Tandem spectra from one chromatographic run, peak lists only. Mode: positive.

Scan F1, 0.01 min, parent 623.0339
mz=103.011 int=88
mz=186.032 int=66
mz=248.980 int=66
mz=287.944 int=76
mz=331.957 int=110
mz=351.968 int=128
mz=354.939 int=88
mz=393.970 int=224
mz=395.964 int=122
mz=411.978 int=70
mz=413.983 int=237
mz=415.973 int=204
mz=455.984 int=236
mz=475.996 int=331
mz=476.991 int=82
mz=477.989 int=433
mz=540.009 int=1000
mz=541.006 int=217
mz=558.019 int=421
mz=559.016 int=109
mz=588.853 int=68
mz=623.032 int=912

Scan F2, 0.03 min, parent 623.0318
mz=248.983 int=60
mz=288.935 int=61
mz=289.949 int=89
mz=290.007 int=53
mz=308.945 int=64
mz=311.945 int=90
mz=331.956 int=64
mz=333.958 int=64
mz=351.965 int=79
mz=353.955 int=68
mz=373.965 int=73
mz=391.967 int=57
mz=393.970 int=131
mz=413.987 int=87
mz=415.977 int=107
mz=455.992 int=116
mz=475.992 int=169
mz=477.994 int=242
mz=540.008 int=723
mz=541.013 int=137
mz=558.020 int=213
mz=623.032 int=1000

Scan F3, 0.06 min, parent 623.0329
mz=132.931 int=82
mz=245.943 int=86
mz=246.922 int=101
mz=247.932 int=84
mz=331.952 int=130
mz=351.961 int=93
mz=393.973 int=216
mz=395.958 int=100
mz=413.979 int=146
mz=414.935 int=82
mz=415.970 int=98
mz=455.989 int=124
mz=475.997 int=180
mz=477.990 int=341
mz=480.472 int=86
mz=540.006 int=1000
mz=541.019 int=114
mz=558.017 int=378
mz=559.023 int=129
mz=594.239 int=81
mz=594.355 int=83
mz=623.032 int=831

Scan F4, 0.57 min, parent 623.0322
mz=204.976 int=89
mz=269.939 int=80
mz=289.942 int=76
mz=290.001 int=69
mz=351.959 int=86
mz=352.952 int=81
mz=391.976 int=72
mz=393.975 int=174
mz=395.966 int=116
mz=411.979 int=82
mz=413.978 int=162
mz=414.975 int=95
mz=415.969 int=195
mz=455.992 int=139
mz=457.978 int=74
mz=475.996 int=237
mz=476.989 int=72
mz=477.991 int=281
mz=540.008 int=772
mz=558.017 int=398
mz=559.021 int=125
mz=623.033 int=1000

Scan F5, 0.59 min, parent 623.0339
mz=124.001 int=111
mz=125.990 int=145
mz=186.969 int=102
mz=309.954 int=88
mz=329.961 int=108
mz=331.960 int=151
mz=351.961 int=91
mz=353.955 int=120
mz=371.973 int=87
mz=393.970 int=221
mz=411.990 int=128
mz=413.981 int=196
mz=415.977 int=164
mz=455.988 int=323
mz=456.988 int=101
mz=457.983 int=98
mz=475.996 int=256
mz=477.988 int=566
mz=540.009 int=1000
mz=541.012 int=246
mz=558.021 int=345
mz=623.033 int=838

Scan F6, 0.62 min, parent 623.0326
mz=204.982 int=81
mz=274.935 int=78
mz=285.960 int=71
mz=294.934 int=71
mz=329.967 int=101
mz=333.960 int=74
mz=393.973 int=227
mz=413.979 int=222
mz=415.974 int=91
mz=455.990 int=224
mz=457.000 int=73
mz=457.990 int=145
mz=475.995 int=184
mz=477.989 int=412
mz=494.014 int=80
mz=540.007 int=990
mz=540.093 int=96
mz=541.006 int=181
mz=558.018 int=352
mz=602.037 int=109
mz=602.847 int=71
mz=623.031 int=1000

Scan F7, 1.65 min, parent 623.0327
mz=125.992 int=182
mz=248.988 int=106
mz=274.938 int=93
mz=292.919 int=138
mz=329.966 int=120
mz=331.954 int=163
mz=351.963 int=168
mz=393.971 int=138
mz=394.968 int=121
mz=395.972 int=181
mz=413.979 int=214
mz=415.970 int=222
mz=416.003 int=111
mz=455.989 int=520
mz=457.982 int=94
mz=475.993 int=253
mz=477.991 int=360
mz=478.985 int=94
mz=540.006 int=1000
mz=541.007 int=128
mz=558.016 int=384
mz=623.031 int=866

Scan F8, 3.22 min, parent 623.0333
mz=103.005 int=74
mz=208.757 int=68
mz=216.973 int=65
mz=289.947 int=69
mz=291.946 int=66
mz=329.960 int=68
mz=331.955 int=142
mz=333.957 int=76
mz=349.976 int=70
mz=393.978 int=150
mz=413.983 int=104
mz=415.969 int=186
mz=455.988 int=204
mz=458.954 int=87
mz=475.999 int=174
mz=477.989 int=287
mz=494.001 int=93
mz=520.004 int=126
mz=540.006 int=592
mz=558.020 int=391
mz=559.028 int=108
mz=623.034 int=1000

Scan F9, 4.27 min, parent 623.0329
mz=269.937 int=100
mz=289.941 int=99
mz=309.948 int=180
mz=329.957 int=98
mz=331.962 int=134
mz=351.961 int=99
mz=353.958 int=195
mz=354.939 int=128
mz=394.968 int=139
mz=395.970 int=97
mz=413.979 int=141
mz=416.955 int=115
mz=455.984 int=249
mz=457.981 int=113
mz=475.997 int=176
mz=476.997 int=107
mz=477.992 int=346
mz=496.011 int=118
mz=540.007 int=1000
mz=541.015 int=151
mz=558.021 int=190
mz=623.032 int=930

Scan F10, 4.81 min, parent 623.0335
mz=147.970 int=82
mz=269.941 int=99
mz=289.945 int=265
mz=349.960 int=107
mz=351.961 int=104
mz=352.951 int=122
mz=354.934 int=107
mz=369.729 int=92
mz=371.969 int=91
mz=393.971 int=215
mz=413.971 int=148
mz=415.975 int=151
mz=455.988 int=280
mz=457.979 int=191
mz=475.994 int=312
mz=476.995 int=91
mz=477.989 int=321
mz=540.007 int=1000
mz=541.010 int=194
mz=558.018 int=373
mz=620.480 int=91
mz=623.032 int=882

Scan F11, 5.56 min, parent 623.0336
mz=270.987 int=107
mz=289.942 int=111
mz=291.942 int=98
mz=331.957 int=170
mz=333.952 int=118
mz=353.953 int=109
mz=354.949 int=111
mz=393.972 int=297
mz=395.974 int=114
mz=415.971 int=181
mz=455.987 int=245
mz=457.982 int=242
mz=475.993 int=380
mz=477.991 int=410
mz=478.996 int=141
mz=540.004 int=639
mz=541.011 int=114
mz=558.017 int=330
mz=602.023 int=113
mz=621.420 int=886
mz=621.484 int=130
mz=623.033 int=1000

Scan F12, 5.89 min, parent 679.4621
mz=63.040 int=96
mz=149.016 int=151
mz=151.020 int=110
mz=213.151 int=100
mz=267.868 int=102
mz=342.890 int=82
mz=394.971 int=92
mz=403.092 int=112
mz=413.952 int=104
mz=436.831 int=84
mz=442.822 int=80
mz=455.443 int=143
mz=499.017 int=92
mz=501.863 int=141
mz=546.258 int=86
mz=578.341 int=86
mz=591.436 int=117
mz=630.603 int=78
mz=659.474 int=92
mz=676.531 int=96
mz=677.084 int=88
mz=679.458 int=1000

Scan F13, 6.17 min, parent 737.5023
mz=98.920 int=93
mz=115.034 int=96
mz=164.926 int=72
mz=169.023 int=88
mz=175.136 int=75
mz=184.074 int=93
mz=233.186 int=109
mz=292.222 int=87
mz=328.869 int=78
mz=462.743 int=91
mz=482.797 int=79
mz=486.723 int=85
mz=513.045 int=76
mz=593.541 int=109
mz=619.021 int=69
mz=629.840 int=70
mz=644.011 int=168
mz=645.031 int=117
mz=649.897 int=79
mz=661.932 int=88
mz=716.535 int=88
mz=737.503 int=1000

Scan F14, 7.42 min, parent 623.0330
mz=148.115 int=100
mz=198.965 int=71
mz=289.943 int=108
mz=291.939 int=70
mz=329.955 int=117
mz=351.958 int=92
mz=353.962 int=90
mz=373.969 int=82
mz=391.979 int=86
mz=393.975 int=222
mz=413.983 int=148
mz=415.979 int=163
mz=416.967 int=76
mz=455.990 int=116
mz=457.965 int=72
mz=475.998 int=195
mz=477.989 int=363
mz=480.045 int=71
mz=540.009 int=622
mz=541.005 int=155
mz=558.017 int=132
mz=623.033 int=1000

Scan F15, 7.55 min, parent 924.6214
mz=115.083 int=77
mz=162.076 int=64
mz=223.049 int=55
mz=261.262 int=74
mz=264.275 int=63
mz=283.263 int=83
mz=368.717 int=65
mz=449.928 int=59
mz=460.996 int=73
mz=591.535 int=94
mz=592.545 int=72
mz=593.527 int=126
mz=605.759 int=76
mz=626.835 int=63
mz=738.782 int=59
mz=766.336 int=79
mz=810.594 int=67
mz=836.510 int=72
mz=920.612 int=62
mz=922.008 int=1000
mz=922.179 int=56
mz=923.012 int=345

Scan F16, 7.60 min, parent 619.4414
mz=125.992 int=191
mz=144.064 int=247
mz=204.977 int=230
mz=245.983 int=230
mz=289.939 int=290
mz=309.955 int=240
mz=311.953 int=270
mz=324.776 int=194
mz=332.941 int=227
mz=361.028 int=224
mz=372.019 int=204
mz=373.972 int=306
mz=393.971 int=349
mz=413.980 int=234
mz=415.971 int=342
mz=416.966 int=194
mz=455.987 int=290
mz=477.990 int=510
mz=540.006 int=1000
mz=558.015 int=704
mz=603.029 int=250
mz=619.441 int=382

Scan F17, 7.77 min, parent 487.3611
mz=129.027 int=111
mz=164.926 int=78
mz=184.077 int=97
mz=188.093 int=79
mz=197.128 int=72
mz=222.228 int=79
mz=280.913 int=95
mz=281.030 int=60
mz=312.208 int=55
mz=312.963 int=67
mz=313.058 int=71
mz=315.172 int=97
mz=331.227 int=81
mz=343.992 int=58
mz=351.789 int=67
mz=365.108 int=85
mz=387.024 int=92
mz=393.141 int=58
mz=429.335 int=60
mz=445.327 int=85
mz=454.023 int=88
mz=487.360 int=1000

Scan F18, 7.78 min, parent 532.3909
mz=105.073 int=268
mz=134.999 int=255
mz=175.032 int=188
mz=224.855 int=179
mz=233.109 int=250
mz=252.947 int=246
mz=254.817 int=272
mz=282.959 int=192
mz=297.242 int=196
mz=312.791 int=246
mz=349.117 int=286
mz=396.985 int=179
mz=402.853 int=179
mz=413.265 int=219
mz=428.220 int=259
mz=430.065 int=223
mz=493.173 int=250
mz=523.285 int=304
mz=527.097 int=183
mz=527.280 int=223
mz=530.343 int=228
mz=532.385 int=1000

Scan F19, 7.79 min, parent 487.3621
mz=110.078 int=85
mz=161.025 int=96
mz=195.107 int=77
mz=252.963 int=82
mz=304.900 int=74
mz=308.967 int=72
mz=309.208 int=60
mz=310.163 int=36
mz=315.190 int=47
mz=318.874 int=36
mz=344.243 int=51
mz=360.228 int=62
mz=365.142 int=49
mz=386.817 int=56
mz=419.194 int=62
mz=423.261 int=39
mz=433.175 int=44
mz=463.946 int=56
mz=479.405 int=80
mz=487.362 int=1000

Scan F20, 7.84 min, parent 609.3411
mz=135.115 int=50
mz=142.074 int=56
mz=150.940 int=91
mz=175.030 int=73
mz=178.128 int=94
mz=223.207 int=62
mz=235.113 int=83
mz=277.214 int=53
mz=322.319 int=52
mz=323.166 int=80
mz=327.037 int=55
mz=339.135 int=55
mz=404.034 int=56
mz=413.216 int=55
mz=433.290 int=85
mz=437.151 int=60
mz=497.017 int=64
mz=568.360 int=56
mz=593.309 int=64
mz=593.546 int=67
mz=606.381 int=52
mz=609.339 int=1000

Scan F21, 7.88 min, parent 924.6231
mz=131.070 int=67
mz=145.039 int=77
mz=162.077 int=104
mz=273.109 int=77
mz=293.999 int=60
mz=300.290 int=62
mz=354.307 int=59
mz=379.200 int=57
mz=458.328 int=69
mz=506.881 int=91
mz=573.528 int=55
mz=591.539 int=168
mz=592.542 int=65
mz=592.728 int=62
mz=603.794 int=80
mz=762.472 int=55
mz=784.586 int=80
mz=790.997 int=55
mz=845.064 int=57
mz=867.668 int=55
mz=922.013 int=1000
mz=923.013 int=299

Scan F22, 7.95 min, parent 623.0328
mz=80.949 int=75
mz=167.944 int=89
mz=269.993 int=82
mz=287.946 int=90
mz=296.328 int=79
mz=310.941 int=83
mz=331.956 int=100
mz=349.961 int=75
mz=393.978 int=136
mz=395.968 int=77
mz=415.972 int=175
mz=435.978 int=94
mz=456.994 int=107
mz=475.993 int=122
mz=477.994 int=422
mz=540.009 int=628
mz=541.004 int=98
mz=558.016 int=412
mz=558.635 int=89
mz=563.173 int=87
mz=619.352 int=112
mz=623.034 int=1000

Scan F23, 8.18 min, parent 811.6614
mz=86.097 int=73
mz=97.103 int=80
mz=109.100 int=84
mz=116.875 int=69
mz=135.129 int=60
mz=182.930 int=103
mz=184.075 int=1000
mz=207.995 int=99
mz=242.166 int=63
mz=245.117 int=67
mz=265.255 int=78
mz=372.340 int=68
mz=428.294 int=68
mz=501.142 int=60
mz=517.263 int=59
mz=577.514 int=78
mz=627.606 int=64
mz=628.533 int=58
mz=676.939 int=78
mz=750.531 int=63
mz=751.504 int=106
mz=752.536 int=67

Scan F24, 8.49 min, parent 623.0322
mz=105.993 int=125
mz=246.916 int=131
mz=290.929 int=133
mz=291.961 int=148
mz=292.925 int=176
mz=317.937 int=176
mz=352.964 int=156
mz=353.966 int=154
mz=393.969 int=215
mz=411.984 int=129
mz=413.985 int=150
mz=415.974 int=283
mz=421.949 int=129
mz=475.998 int=238
mz=477.996 int=166
mz=540.007 int=465
mz=540.078 int=184
mz=541.009 int=244
mz=558.019 int=312
mz=579.886 int=123
mz=620.436 int=211
mz=623.031 int=1000

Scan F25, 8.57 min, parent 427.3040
mz=107.965 int=130
mz=111.046 int=130
mz=166.982 int=137
mz=230.062 int=77
mz=264.262 int=96
mz=309.369 int=101
mz=311.291 int=110
mz=315.115 int=58
mz=315.200 int=98
mz=323.248 int=108
mz=324.321 int=62
mz=355.243 int=108
mz=380.273 int=84
mz=422.235 int=55
mz=425.288 int=113
mz=427.301 int=1000

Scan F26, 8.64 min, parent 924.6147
mz=205.068 int=77
mz=310.947 int=84
mz=325.216 int=78
mz=353.299 int=85
mz=354.291 int=114
mz=441.237 int=77
mz=462.029 int=90
mz=471.308 int=82
mz=557.010 int=82
mz=575.953 int=85
mz=591.535 int=421
mz=592.540 int=142
mz=593.537 int=148
mz=750.568 int=111
mz=784.585 int=130
mz=798.684 int=75
mz=808.591 int=82
mz=834.417 int=80
mz=921.914 int=96
mz=922.006 int=1000
mz=922.496 int=75
mz=923.018 int=271

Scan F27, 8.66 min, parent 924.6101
mz=162.077 int=103
mz=226.961 int=92
mz=434.271 int=82
mz=506.935 int=108
mz=567.474 int=73
mz=591.310 int=76
mz=591.539 int=332
mz=592.481 int=76
mz=592.539 int=134
mz=592.577 int=79
mz=605.587 int=97
mz=650.738 int=74
mz=657.994 int=71
mz=776.536 int=111
mz=789.986 int=92
mz=808.586 int=76
mz=809.672 int=74
mz=840.659 int=84
mz=919.707 int=82
mz=922.005 int=1000
mz=922.132 int=97
mz=923.006 int=539

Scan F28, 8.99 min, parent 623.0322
mz=161.134 int=245
mz=185.041 int=213
mz=250.981 int=213
mz=257.944 int=242
mz=305.243 int=226
mz=316.942 int=274
mz=318.157 int=220
mz=331.957 int=341
mz=351.962 int=223
mz=353.953 int=255
mz=393.974 int=423
mz=413.978 int=318
mz=414.965 int=229
mz=455.997 int=242
mz=457.980 int=309
mz=475.996 int=341
mz=477.991 int=500
mz=478.991 int=258
mz=540.011 int=1000
mz=541.006 int=341
mz=558.018 int=239
mz=623.034 int=841

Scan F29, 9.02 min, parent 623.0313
mz=125.995 int=163
mz=158.170 int=163
mz=215.167 int=186
mz=228.915 int=161
mz=289.946 int=156
mz=292.926 int=141
mz=331.963 int=141
mz=353.955 int=203
mz=372.982 int=153
mz=393.971 int=191
mz=413.974 int=319
mz=415.974 int=193
mz=439.824 int=151
mz=457.983 int=141
mz=475.992 int=389
mz=477.994 int=304
mz=481.006 int=146
mz=540.010 int=881
mz=542.030 int=290
mz=558.017 int=292
mz=621.056 int=141
mz=623.032 int=1000

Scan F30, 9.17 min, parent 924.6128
mz=127.108 int=77
mz=135.971 int=64
mz=139.079 int=58
mz=144.136 int=62
mz=222.118 int=77
mz=281.013 int=74
mz=293.985 int=73
mz=305.979 int=64
mz=314.269 int=71
mz=363.268 int=97
mz=370.793 int=64
mz=371.107 int=66
mz=488.856 int=69
mz=591.532 int=300
mz=591.596 int=66
mz=723.421 int=74
mz=725.026 int=61
mz=754.528 int=67
mz=783.573 int=61
mz=921.619 int=71
mz=922.011 int=1000
mz=923.006 int=198

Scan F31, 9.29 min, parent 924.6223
mz=146.985 int=66
mz=162.075 int=142
mz=164.005 int=71
mz=181.910 int=99
mz=184.072 int=63
mz=334.113 int=77
mz=343.863 int=74
mz=375.015 int=67
mz=413.256 int=71
mz=589.538 int=67
mz=591.529 int=128
mz=591.615 int=67
mz=592.545 int=146
mz=624.289 int=67
mz=725.491 int=82
mz=750.585 int=86
mz=756.588 int=68
mz=782.115 int=69
mz=811.602 int=69
mz=922.010 int=1000
mz=922.166 int=66
mz=923.013 int=317

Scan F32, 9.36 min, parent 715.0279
mz=115.080 int=115
mz=117.095 int=453
mz=119.092 int=127
mz=166.136 int=110
mz=175.134 int=465
mz=184.079 int=105
mz=186.126 int=275
mz=215.142 int=118
mz=233.171 int=346
mz=276.159 int=105
mz=331.225 int=95
mz=364.330 int=113
mz=369.298 int=96
mz=375.246 int=120
mz=480.302 int=95
mz=487.323 int=110
mz=575.499 int=191
mz=575.558 int=95
mz=576.503 int=179
mz=577.519 int=1000
mz=578.526 int=120
mz=609.042 int=96

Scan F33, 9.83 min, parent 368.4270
mz=95.085 int=85
mz=111.044 int=77
mz=181.112 int=84
mz=186.054 int=80
mz=219.133 int=68
mz=230.189 int=46
mz=239.034 int=82
mz=239.160 int=87
mz=268.268 int=75
mz=324.327 int=138
mz=324.389 int=97
mz=325.364 int=68
mz=368.428 int=1000

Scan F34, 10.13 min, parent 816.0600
mz=117.090 int=220
mz=145.118 int=105
mz=146.932 int=123
mz=184.075 int=1000
mz=185.077 int=193
mz=186.131 int=149
mz=206.140 int=128
mz=215.143 int=180
mz=243.157 int=138
mz=244.163 int=270
mz=273.192 int=134
mz=282.181 int=147
mz=291.208 int=109
mz=394.739 int=113
mz=398.055 int=130
mz=673.606 int=123
mz=727.973 int=107
mz=807.468 int=147
mz=813.622 int=178
mz=813.687 int=203
mz=814.539 int=113
mz=816.065 int=270

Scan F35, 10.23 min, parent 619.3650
mz=117.090 int=180
mz=239.957 int=189
mz=245.943 int=173
mz=248.998 int=173
mz=264.272 int=211
mz=284.836 int=192
mz=292.930 int=183
mz=295.928 int=177
mz=331.955 int=344
mz=352.021 int=204
mz=391.973 int=186
mz=411.980 int=189
mz=415.975 int=248
mz=420.832 int=201
mz=455.990 int=254
mz=457.983 int=232
mz=477.992 int=279
mz=478.998 int=180
mz=540.005 int=1000
mz=558.027 int=718
mz=617.435 int=204
mz=619.368 int=548

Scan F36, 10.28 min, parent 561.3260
mz=107.967 int=179
mz=139.079 int=141
mz=159.126 int=129
mz=219.177 int=147
mz=219.209 int=107
mz=245.232 int=131
mz=247.788 int=111
mz=281.296 int=220
mz=282.280 int=1000
mz=299.308 int=272
mz=309.295 int=102
mz=309.328 int=311
mz=310.310 int=488
mz=311.303 int=134
mz=327.342 int=399
mz=349.228 int=145
mz=370.169 int=122
mz=439.415 int=118
mz=515.326 int=161
mz=559.382 int=331
mz=559.510 int=299
mz=561.326 int=603

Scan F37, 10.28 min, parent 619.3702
mz=115.072 int=139
mz=133.071 int=178
mz=156.139 int=150
mz=200.888 int=134
mz=268.297 int=150
mz=282.289 int=153
mz=310.948 int=155
mz=413.977 int=228
mz=415.975 int=268
mz=456.000 int=148
mz=470.222 int=143
mz=476.003 int=303
mz=477.991 int=343
mz=527.371 int=141
mz=540.007 int=1000
mz=541.007 int=216
mz=558.022 int=253
mz=573.364 int=171
mz=576.378 int=143
mz=617.454 int=162
mz=617.582 int=134
mz=619.367 int=392

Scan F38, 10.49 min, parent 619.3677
mz=166.089 int=329
mz=208.964 int=271
mz=264.267 int=547
mz=287.942 int=284
mz=316.377 int=262
mz=329.964 int=289
mz=332.879 int=289
mz=351.955 int=329
mz=393.973 int=333
mz=395.970 int=289
mz=413.971 int=262
mz=415.973 int=307
mz=435.005 int=258
mz=477.988 int=516
mz=492.379 int=307
mz=540.006 int=1000
mz=541.010 int=316
mz=558.015 int=409
mz=559.035 int=262
mz=560.509 int=400
mz=617.598 int=369
mz=619.369 int=818

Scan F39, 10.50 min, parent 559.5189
mz=55.066 int=34
mz=155.071 int=29
mz=175.145 int=38
mz=191.035 int=30
mz=248.763 int=32
mz=254.292 int=33
mz=299.321 int=38
mz=308.286 int=33
mz=309.345 int=30
mz=320.317 int=40
mz=379.215 int=45
mz=383.306 int=42
mz=395.114 int=33
mz=445.290 int=31
mz=448.155 int=30
mz=457.316 int=30
mz=503.468 int=33
mz=516.319 int=34
mz=539.746 int=31
mz=557.383 int=33
mz=557.469 int=33
mz=559.520 int=1000

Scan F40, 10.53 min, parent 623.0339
mz=140.998 int=198
mz=184.887 int=169
mz=185.152 int=201
mz=186.966 int=287
mz=211.963 int=186
mz=225.019 int=177
mz=265.268 int=204
mz=268.305 int=169
mz=282.282 int=195
mz=337.742 int=195
mz=351.970 int=174
mz=455.981 int=195
mz=457.307 int=172
mz=475.997 int=263
mz=477.985 int=751
mz=540.006 int=606
mz=540.124 int=174
mz=558.017 int=234
mz=561.520 int=174
mz=620.371 int=322
mz=621.021 int=186
mz=623.037 int=1000

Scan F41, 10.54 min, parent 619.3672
mz=105.987 int=157
mz=168.001 int=183
mz=204.983 int=154
mz=209.973 int=172
mz=247.968 int=165
mz=297.030 int=167
mz=307.076 int=165
mz=400.991 int=183
mz=413.985 int=227
mz=415.980 int=238
mz=456.000 int=298
mz=474.499 int=151
mz=477.982 int=353
mz=540.003 int=958
mz=541.014 int=266
mz=543.979 int=154
mz=558.014 int=235
mz=559.519 int=355
mz=577.543 int=159
mz=602.364 int=217
mz=617.396 int=222
mz=619.365 int=1000

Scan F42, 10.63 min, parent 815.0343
mz=87.045 int=606
mz=139.079 int=140
mz=145.090 int=140
mz=184.076 int=277
mz=200.124 int=1000
mz=203.127 int=392
mz=204.138 int=151
mz=206.140 int=160
mz=229.144 int=403
mz=233.174 int=169
mz=258.161 int=158
mz=264.188 int=144
mz=287.184 int=284
mz=296.195 int=142
mz=313.204 int=194
mz=374.242 int=153
mz=417.240 int=146
mz=534.333 int=209
mz=616.605 int=142
mz=812.062 int=232
mz=812.553 int=142
mz=815.038 int=502

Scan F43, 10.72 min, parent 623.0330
mz=90.974 int=223
mz=177.137 int=227
mz=186.965 int=253
mz=267.956 int=256
mz=274.937 int=297
mz=289.945 int=234
mz=331.956 int=249
mz=391.971 int=271
mz=393.967 int=357
mz=413.980 int=416
mz=415.970 int=658
mz=455.986 int=405
mz=475.988 int=316
mz=540.012 int=1000
mz=541.010 int=275
mz=558.017 int=439
mz=558.099 int=242
mz=588.371 int=294
mz=606.611 int=227
mz=620.370 int=316
mz=620.593 int=245
mz=623.034 int=974

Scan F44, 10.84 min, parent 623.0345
mz=103.011 int=296
mz=190.978 int=292
mz=229.066 int=270
mz=230.910 int=310
mz=233.084 int=292
mz=250.185 int=283
mz=282.279 int=451
mz=296.907 int=274
mz=329.959 int=310
mz=331.949 int=265
mz=353.960 int=371
mz=396.965 int=411
mz=415.965 int=429
mz=457.999 int=509
mz=476.992 int=389
mz=477.993 int=518
mz=540.004 int=800
mz=558.010 int=756
mz=574.354 int=279
mz=620.371 int=876
mz=621.376 int=296
mz=623.041 int=1000

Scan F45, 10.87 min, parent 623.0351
mz=95.083 int=274
mz=107.969 int=321
mz=149.811 int=270
mz=231.086 int=274
mz=243.291 int=307
mz=243.979 int=316
mz=246.922 int=414
mz=289.945 int=377
mz=329.962 int=367
mz=333.956 int=302
mz=351.977 int=307
mz=415.979 int=419
mz=437.218 int=298
mz=476.001 int=335
mz=477.991 int=521
mz=540.005 int=1000
mz=558.025 int=879
mz=597.529 int=279
mz=620.378 int=465
mz=621.308 int=274
mz=621.457 int=274
mz=623.031 int=842

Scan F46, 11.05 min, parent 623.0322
mz=187.099 int=168
mz=242.857 int=168
mz=269.869 int=170
mz=282.274 int=196
mz=354.947 int=154
mz=386.430 int=154
mz=393.966 int=243
mz=394.002 int=184
mz=412.368 int=159
mz=413.960 int=165
mz=417.311 int=159
mz=455.992 int=469
mz=475.288 int=187
mz=476.000 int=444
mz=477.990 int=355
mz=540.011 int=710
mz=540.111 int=179
mz=558.039 int=184
mz=620.369 int=265
mz=620.607 int=170
mz=621.376 int=226
mz=623.034 int=1000

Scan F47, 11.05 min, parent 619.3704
mz=131.040 int=193
mz=168.001 int=245
mz=232.918 int=269
mz=265.955 int=285
mz=268.265 int=249
mz=291.934 int=257
mz=307.107 int=225
mz=310.027 int=261
mz=371.965 int=329
mz=391.967 int=237
mz=393.978 int=281
mz=395.229 int=213
mz=415.979 int=213
mz=475.996 int=639
mz=477.993 int=526
mz=484.388 int=193
mz=540.007 int=883
mz=558.018 int=394
mz=559.515 int=245
mz=616.578 int=402
mz=617.578 int=225
mz=619.365 int=1000

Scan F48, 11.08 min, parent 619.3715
mz=108.087 int=373
mz=159.101 int=227
mz=220.185 int=307
mz=242.278 int=258
mz=242.844 int=231
mz=246.926 int=267
mz=290.922 int=244
mz=291.241 int=236
mz=292.008 int=249
mz=296.129 int=267
mz=313.185 int=258
mz=339.358 int=222
mz=372.955 int=236
mz=389.401 int=253
mz=477.991 int=702
mz=538.010 int=276
mz=540.010 int=355
mz=558.033 int=311
mz=561.561 int=218
mz=573.341 int=231
mz=601.617 int=240
mz=619.369 int=1000

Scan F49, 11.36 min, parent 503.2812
mz=139.076 int=174
mz=200.066 int=111
mz=218.930 int=105
mz=244.843 int=140
mz=258.228 int=118
mz=284.888 int=113
mz=303.855 int=124
mz=316.960 int=121
mz=332.266 int=134
mz=338.963 int=113
mz=411.270 int=168
mz=422.080 int=137
mz=424.706 int=118
mz=457.287 int=513
mz=458.275 int=158
mz=458.370 int=111
mz=471.330 int=100
mz=500.888 int=84
mz=501.266 int=126
mz=501.332 int=197
mz=501.366 int=197
mz=503.282 int=1000

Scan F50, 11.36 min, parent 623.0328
mz=158.087 int=374
mz=158.963 int=595
mz=160.977 int=335
mz=249.023 int=456
mz=270.003 int=354
mz=291.149 int=348
mz=303.311 int=361
mz=331.955 int=525
mz=413.977 int=367
mz=455.995 int=582
mz=460.995 int=348
mz=477.987 int=703
mz=493.988 int=411
mz=520.795 int=361
mz=540.005 int=1000
mz=552.912 int=386
mz=558.011 int=892
mz=619.370 int=576
mz=620.297 int=361
mz=620.365 int=437
mz=621.442 int=380
mz=623.038 int=816

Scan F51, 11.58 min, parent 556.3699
mz=87.047 int=850
mz=89.060 int=625
mz=90.980 int=825
mz=104.989 int=900
mz=165.079 int=562
mz=242.052 int=900
mz=250.978 int=688
mz=253.235 int=575
mz=275.054 int=650
mz=293.993 int=638
mz=311.299 int=575
mz=388.927 int=663
mz=408.655 int=650
mz=427.172 int=600
mz=429.311 int=675
mz=515.326 int=600
mz=530.339 int=663
mz=539.534 int=675
mz=551.652 int=600
mz=552.633 int=575
mz=554.345 int=688
mz=554.588 int=1000

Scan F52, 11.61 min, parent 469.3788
mz=119.957 int=361
mz=127.162 int=339
mz=133.085 int=246
mz=158.030 int=306
mz=158.973 int=251
mz=176.046 int=317
mz=199.128 int=268
mz=212.240 int=372
mz=244.072 int=317
mz=249.151 int=443
mz=285.818 int=306
mz=287.179 int=1000
mz=317.728 int=197
mz=320.740 int=186
mz=346.163 int=191
mz=356.172 int=208
mz=370.180 int=186
mz=371.160 int=317
mz=391.219 int=202
mz=398.968 int=169
mz=414.328 int=355
mz=428.343 int=290

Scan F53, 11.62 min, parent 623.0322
mz=137.109 int=318
mz=155.115 int=272
mz=233.172 int=262
mz=268.301 int=297
mz=282.287 int=262
mz=313.206 int=251
mz=331.951 int=426
mz=334.324 int=256
mz=337.165 int=272
mz=391.208 int=349
mz=393.969 int=287
mz=441.505 int=262
mz=475.339 int=256
mz=477.988 int=585
mz=540.007 int=544
mz=540.998 int=256
mz=541.039 int=297
mz=558.012 int=359
mz=619.471 int=262
mz=620.370 int=400
mz=621.432 int=267
mz=623.039 int=1000

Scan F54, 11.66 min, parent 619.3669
mz=102.990 int=185
mz=111.124 int=202
mz=135.009 int=240
mz=242.284 int=219
mz=244.169 int=193
mz=271.174 int=235
mz=289.064 int=277
mz=308.905 int=240
mz=327.886 int=193
mz=361.887 int=198
mz=415.239 int=193
mz=487.329 int=185
mz=488.321 int=202
mz=505.174 int=256
mz=544.555 int=206
mz=549.446 int=256
mz=561.307 int=210
mz=578.988 int=193
mz=603.599 int=202
mz=616.478 int=227
mz=616.589 int=265
mz=619.368 int=1000

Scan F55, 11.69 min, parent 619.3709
mz=122.105 int=173
mz=158.969 int=173
mz=188.162 int=195
mz=203.132 int=185
mz=226.965 int=182
mz=229.135 int=167
mz=289.941 int=204
mz=305.963 int=173
mz=318.996 int=173
mz=343.223 int=167
mz=397.002 int=204
mz=432.787 int=201
mz=440.309 int=170
mz=455.996 int=313
mz=540.013 int=292
mz=558.024 int=185
mz=559.008 int=173
mz=568.343 int=164
mz=573.357 int=261
mz=595.414 int=213
mz=616.602 int=185
mz=619.371 int=1000

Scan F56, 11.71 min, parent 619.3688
mz=106.950 int=177
mz=264.279 int=212
mz=273.165 int=174
mz=309.335 int=160
mz=332.227 int=191
mz=356.976 int=174
mz=413.991 int=160
mz=415.991 int=164
mz=447.764 int=198
mz=456.004 int=290
mz=458.308 int=195
mz=505.357 int=177
mz=540.994 int=195
mz=552.975 int=201
mz=560.940 int=167
mz=561.393 int=195
mz=600.498 int=184
mz=601.667 int=191
mz=615.452 int=174
mz=616.593 int=174
mz=617.411 int=263
mz=619.369 int=1000

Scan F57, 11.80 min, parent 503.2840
mz=96.922 int=125
mz=106.082 int=137
mz=174.930 int=154
mz=184.887 int=87
mz=205.194 int=94
mz=206.111 int=144
mz=223.118 int=96
mz=331.246 int=87
mz=359.210 int=111
mz=372.176 int=87
mz=385.192 int=137
mz=387.365 int=94
mz=399.246 int=96
mz=405.246 int=125
mz=411.272 int=163
mz=429.286 int=135
mz=449.218 int=168
mz=457.274 int=216
mz=458.281 int=123
mz=500.355 int=127
mz=501.405 int=94
mz=503.285 int=1000

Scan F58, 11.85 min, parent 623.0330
mz=115.077 int=253
mz=123.084 int=266
mz=148.120 int=301
mz=163.009 int=245
mz=184.890 int=227
mz=226.952 int=262
mz=290.929 int=249
mz=291.886 int=240
mz=311.293 int=280
mz=351.003 int=262
mz=355.366 int=227
mz=455.986 int=249
mz=504.400 int=310
mz=540.012 int=319
mz=541.004 int=550
mz=558.021 int=380
mz=580.317 int=245
mz=585.375 int=266
mz=619.360 int=734
mz=619.598 int=253
mz=620.370 int=271
mz=623.032 int=1000

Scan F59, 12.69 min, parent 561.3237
mz=157.129 int=111
mz=158.994 int=83
mz=161.131 int=119
mz=218.090 int=86
mz=282.281 int=161
mz=323.041 int=106
mz=335.186 int=106
mz=368.988 int=96
mz=415.020 int=142
mz=477.040 int=104
mz=479.322 int=148
mz=515.305 int=190
mz=515.370 int=104
mz=523.403 int=100
mz=530.324 int=131
mz=530.791 int=83
mz=541.557 int=134
mz=557.494 int=83
mz=559.310 int=90
mz=559.384 int=1000
mz=559.518 int=134
mz=561.326 int=651

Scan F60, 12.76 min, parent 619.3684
mz=101.061 int=530
mz=216.920 int=605
mz=226.950 int=420
mz=242.848 int=513
mz=264.993 int=631
mz=292.930 int=387
mz=315.246 int=446
mz=348.991 int=521
mz=371.984 int=429
mz=394.285 int=471
mz=418.051 int=580
mz=418.986 int=420
mz=470.382 int=404
mz=475.995 int=815
mz=495.003 int=404
mz=539.997 int=572
mz=559.350 int=404
mz=571.245 int=420
mz=573.339 int=462
mz=573.381 int=513
mz=616.588 int=1000
mz=619.369 int=807

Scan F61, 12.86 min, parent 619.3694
mz=80.949 int=212
mz=82.067 int=361
mz=244.850 int=207
mz=279.161 int=284
mz=287.047 int=240
mz=293.182 int=293
mz=392.976 int=216
mz=408.049 int=289
mz=413.990 int=245
mz=458.104 int=264
mz=476.000 int=240
mz=490.318 int=336
mz=518.318 int=221
mz=558.017 int=279
mz=558.034 int=293
mz=565.432 int=308
mz=573.348 int=394
mz=575.359 int=197
mz=616.595 int=841
mz=617.392 int=240
mz=617.468 int=303
mz=619.363 int=1000

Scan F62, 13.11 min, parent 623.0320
mz=90.976 int=463
mz=96.925 int=521
mz=103.993 int=405
mz=119.012 int=488
mz=145.087 int=463
mz=158.967 int=438
mz=162.053 int=430
mz=216.927 int=455
mz=226.948 int=620
mz=264.268 int=785
mz=367.702 int=480
mz=416.945 int=405
mz=455.972 int=455
mz=496.006 int=422
mz=540.014 int=909
mz=558.018 int=413
mz=574.384 int=430
mz=581.979 int=620
mz=604.980 int=471
mz=619.371 int=570
mz=620.371 int=818
mz=623.032 int=1000

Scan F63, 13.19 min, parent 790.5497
mz=106.053 int=77
mz=120.969 int=76
mz=125.001 int=146
mz=125.092 int=87
mz=158.966 int=78
mz=184.075 int=1000
mz=185.077 int=105
mz=187.001 int=73
mz=226.955 int=96
mz=267.269 int=87
mz=282.130 int=82
mz=318.104 int=76
mz=329.248 int=74
mz=354.890 int=81
mz=386.859 int=123
mz=424.169 int=90
mz=446.804 int=76
mz=605.549 int=359
mz=605.636 int=76
mz=606.548 int=273
mz=641.063 int=97
mz=690.639 int=87

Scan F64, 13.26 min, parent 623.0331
mz=183.237 int=136
mz=242.851 int=160
mz=245.949 int=158
mz=345.712 int=144
mz=351.957 int=186
mz=395.963 int=235
mz=405.206 int=353
mz=414.992 int=139
mz=416.268 int=151
mz=418.884 int=151
mz=427.188 int=136
mz=475.985 int=172
mz=477.985 int=313
mz=478.016 int=179
mz=478.335 int=148
mz=479.002 int=176
mz=540.003 int=1000
mz=541.007 int=146
mz=546.988 int=167
mz=558.016 int=235
mz=621.427 int=200
mz=623.031 int=814

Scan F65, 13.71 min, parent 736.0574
mz=115.036 int=102
mz=131.004 int=114
mz=205.043 int=96
mz=382.750 int=114
mz=469.296 int=93
mz=474.751 int=107
mz=483.846 int=102
mz=489.855 int=96
mz=501.129 int=133
mz=510.262 int=105
mz=510.405 int=103
mz=525.283 int=103
mz=531.859 int=131
mz=542.766 int=95
mz=551.003 int=129
mz=571.749 int=120
mz=577.080 int=93
mz=577.242 int=102
mz=579.834 int=96
mz=585.082 int=124
mz=644.012 int=1000
mz=645.016 int=172

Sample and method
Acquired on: maXis
Run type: blank
Data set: CF Strains ASM Media
